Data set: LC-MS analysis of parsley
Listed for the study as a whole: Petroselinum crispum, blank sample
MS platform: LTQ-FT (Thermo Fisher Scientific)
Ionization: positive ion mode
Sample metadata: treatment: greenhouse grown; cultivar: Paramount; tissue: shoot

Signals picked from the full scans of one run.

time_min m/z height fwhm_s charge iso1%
92.79 842.560 1.0e4 34 - -
92.87 522.250 1.8e4 31 - -
92.87 699.449 1.0e4 16 - -
93.04 828.539 4.1e4 113 1 48
93.04 774.503 1.6e4 69 - -
93.09 205.195 2.9e4 27 - -
93.15 360.149 1.5e4 19 - -
93.15 838.534 1.0e4 17 - -
93.32 193.086 2.7e4 24 - -
93.32 283.206 2.0e4 24 - -
93.32 301.216 1.5e4 28 - -
93.41 315.232 3.1e4 28 - -
93.41 554.176 9.8e3 416 - -
93.49 750.386 4.4e4 27 1 37
93.49 475.376 9.7e3 23 - -
93.56 207.174 2.1e4 30 - -
93.56 812.517 1.2e4 20 - -
93.62 764.538 1.0e4 68 - -
93.82 838.490 1.4e4 10 - -
93.82 778.354 1.2e4 10 - -
93.82 372.346 1.0e4 17 - -
93.86 398.196 9.9e4 22 1 26
93.86 419.126 1.1e4 19 - -
93.86 247.060 9.6e3 16 - -
93.91 660.431 1.5e4 25 - -
94.05 730.474 1.5e5 35 1 42
94.05 618.426 7.9e4 49 1 46
94.05 601.424 3.0e4 28 1 41
94.05 583.415 2.9e4 22 1 43
94.05 735.429 1.9e4 33 1 53
94.05 644.591 1.2e4 119 - -
94.05 651.426 1.0e4 37 - -
94.05 633.416 1.0e4 44 - -
94.09 695.437 6.1e4 33 1 41
94.09 751.402 2.1e4 33 1 53
94.16 635.430 6.3e4 54 1 43
94.16 579.295 2.2e4 33 1 35
94.16 596.323 2.1e4 40 1 46
94.22 617.420 5.1e4 57 - -
94.22 827.383 1.0e4 20 - -
94.45 279.159 9.3e4 36 1 16
94.45 264.232 4.6e4 32 1 19
94.45 764.550 1.1e4 32 - -
94.45 190.050 9.9e3 36 - -
94.50 468.238 6.9e4 25 1 27
94.50 351.159 4.2e4 26 1 27
94.50 193.086 1.4e4 26 - -
94.50 503.314 1.0e4 19 - -
94.69 486.212 1.0e4 14 - -
94.76 421.201 7.3e4 31 1 27
94.76 678.479 1.1e4 29 - -
94.81 343.190 2.7e4 25 - -
94.88 373.202 9.7e3 34 - -
94.94 796.522 3.4e4 22 - -
95.01 518.346 1.8e4 40 - -
95.01 658.409 1.3e4 30 - -
95.01 827.487 1.2e4 40 - -
95.07 276.232 1.5e4 29 - -
95.18 716.459 4.6e4 45 1 47
95.18 217.049 2.0e4 18 - -
95.25 351.159 3.9e4 25 - -
95.25 1378.867 3.7e4 33 1 84
95.25 592.335 2.1e4 26 - -
95.25 392.185 1.4e4 22 - -
95.31 501.358 2.0e5 32 1 33
95.31 719.377 1.9e5 50 1 38
95.31 703.403 1.6e5 46 1 34
95.31 519.370 3.0e4 26 - -
95.31 698.336 1.4e4 46 - -
95.31 627.387 1.1e4 29 - -
95.31 307.226 1.0e4 25 - -
95.37 681.422 4.2e4 26 1 42
95.37 510.354 1.4e4 48 - -
95.43 482.324 2.8e4 36 - -
95.43 326.212 1.1e4 17 - -
95.58 534.342 1.5e4 82 - -
95.62 1066.236 2.5e4 27 - -
95.62 421.201 2.0e4 44 1 32
95.65 264.232 2.4e4 31 - -
95.69 644.591 1.0e4 59 - -
95.72 1066.571 4.6e4 30 3 100
95.82 715.404 3.6e4 26 1 34
95.82 732.371 2.5e4 24 1 43
95.87 693.421 2.2e5 24 1 41
95.87 531.369 7.3e4 22 1 27
95.87 731.377 6.5e4 24 - -
95.87 675.411 4.3e4 22 - -
95.87 205.195 3.1e4 49 - -
95.87 513.358 2.2e4 22 - -
95.87 383.259 1.9e4 32 - -
95.87 388.250 1.5e4 27 - -
95.91 353.211 2.1e5 26 1 26
95.91 763.419 1.1e5 21 1 44
95.91 402.264 4.6e4 26 1 23
95.95 409.178 1.1e5 26 1 23
95.95 618.426 7.6e4 30 1 46
95.95 601.426 3.3e4 26 1 52
95.95 416.281 2.2e4 24 - -
95.95 718.467 2.1e4 54 - -
95.95 548.309 1.7e4 30 - -
95.95 492.404 1.1e4 20 - -
95.95 565.403 9.9e3 17 - -
96.01 287.091 4.3e4 44 - -
96.01 583.415 2.9e4 23 1 39
96.06 599.409 1.5e4 85 1 47
96.12 285.185 1.6e4 23 - -
96.29 786.502 2.3e4 58 - -
96.43 414.212 1.8e4 33 - -
96.43 384.238 1.2e4 23 - -
96.49 686.447 2.5e4 49 1 48
96.49 634.409 2.4e4 39 - -
96.49 398.217 1.3e4 23 - -
96.49 652.420 1.1e4 23 - -
96.56 382.223 2.3e4 30 - -
96.61 890.550 3.4e4 55 1 61
96.73 703.401 1.8e4 39 - -
96.78 796.521 4.5e4 27 1 45
96.78 700.453 1.8e4 38 - -
96.82 645.398 1.2e4 38 - -
96.82 708.381 1.1e4 20 - -
96.88 870.513 1.8e4 21 - -
96.93 326.212 3.6e4 22 1 24
96.93 284.201 1.3e4 19 - -
96.93 225.164 1.1e4 19 - -
97.00 664.357 1.8e4 19 - -
97.00 266.190 9.9e3 22 - -
97.07 864.528 3.6e4 19 1 53
97.07 847.500 1.3e4 15 - -
97.20 754.475 4.6e4 43 1 44
97.25 620.330 2.7e4 20 - -
97.25 822.542 1.4e4 13 - -
97.28 826.483 5.4e4 25 1 62
97.28 818.543 3.5e4 29 1 53
97.32 693.422 1.0e4 18 - -
97.36 710.448 4.0e4 21 1 41
97.36 373.238 2.2e4 27 - -
97.36 764.541 1.5e4 155 - -
97.41 576.304 2.9e4 21 1 43
97.41 437.233 1.2e4 14 - -
97.55 329.246 1.9e4 22 - -
97.60 782.457 1.9e5 27 1 49
97.60 473.363 7.7e4 27 1 27
97.60 532.282 3.3e4 22 - -
97.60 803.383 1.8e4 18 - -
97.66 444.226 1.7e4 22 - -
97.66 940.581 1.7e4 18 - -
97.66 765.429 1.5e4 22 - -
97.71 864.527 1.0e5 22 1 60
97.71 662.441 3.9e4 40 1 33
97.71 488.252 2.2e4 22 - -
97.71 847.502 2.1e4 22 - -
97.71 885.448 1.5e4 15 - -
97.71 639.554 1.1e4 207 - -
97.85 801.477 1.1e4 22 - -
97.92 465.301 1.6e4 25 - -
97.92 287.201 1.5e4 22 - -
97.97 759.361 6.7e4 23 1 47
97.97 721.403 5.7e4 23 1 52
98.02 743.383 1.8e4 27 - -
98.02 810.498 1.0e4 37 - -
98.25 403.233 1.3e5 22 1 21
98.25 420.260 5.1e4 22 1 18
98.25 425.215 3.5e4 22 - -
98.25 441.189 3.1e4 22 - -
98.25 434.274 1.2e4 21 - -
98.32 796.522 1.0e5 30 1 50
98.32 677.379 8.2e4 25 1 46
98.32 864.526 7.9e4 30 - -
98.32 699.359 3.5e4 20 1 39
98.32 817.451 1.7e4 25 - -
98.32 708.423 1.3e4 20 - -
98.32 698.394 1.3e4 16 - -
98.35 715.335 9.4e4 30 1 45
98.35 287.091 2.1e4 34 - -
98.35 549.286 1.3e4 11 - -
98.35 341.211 1.2e4 25 - -
98.35 583.417 9.7e3 33 - -
98.39 801.484 1.3e4 29 - -
98.39 223.206 1.0e4 37 - -
98.50 409.274 5.9e4 28 1 29
98.58 732.494 2.2e4 28 - -
98.58 351.158 1.0e4 30 - -
98.64 518.567 1.2e4 114 - -
98.67 633.354 9.5e4 24 1 42
98.67 671.308 9.1e4 24 1 47
98.67 655.332 4.2e4 16 1 39
98.67 664.394 1.4e4 16 - -
98.67 764.534 1.3e4 25 - -
98.72 712.464 2.6e4 36 - -
98.78 518.347 2.1e4 38 - -
98.78 580.332 1.3e4 23 - -
98.78 820.522 1.2e4 16 - -
98.90 506.256 3.2e4 21 - -
99.03 627.282 1.3e5 24 1 44
99.03 589.326 1.2e5 24 1 40
99.03 611.308 5.9e4 24 1 41
99.03 620.370 3.1e4 28 1 40
99.03 492.552 1.1e4 133 - -
99.07 409.225 2.5e4 24 - -
99.11 421.201 2.9e4 27 1 37
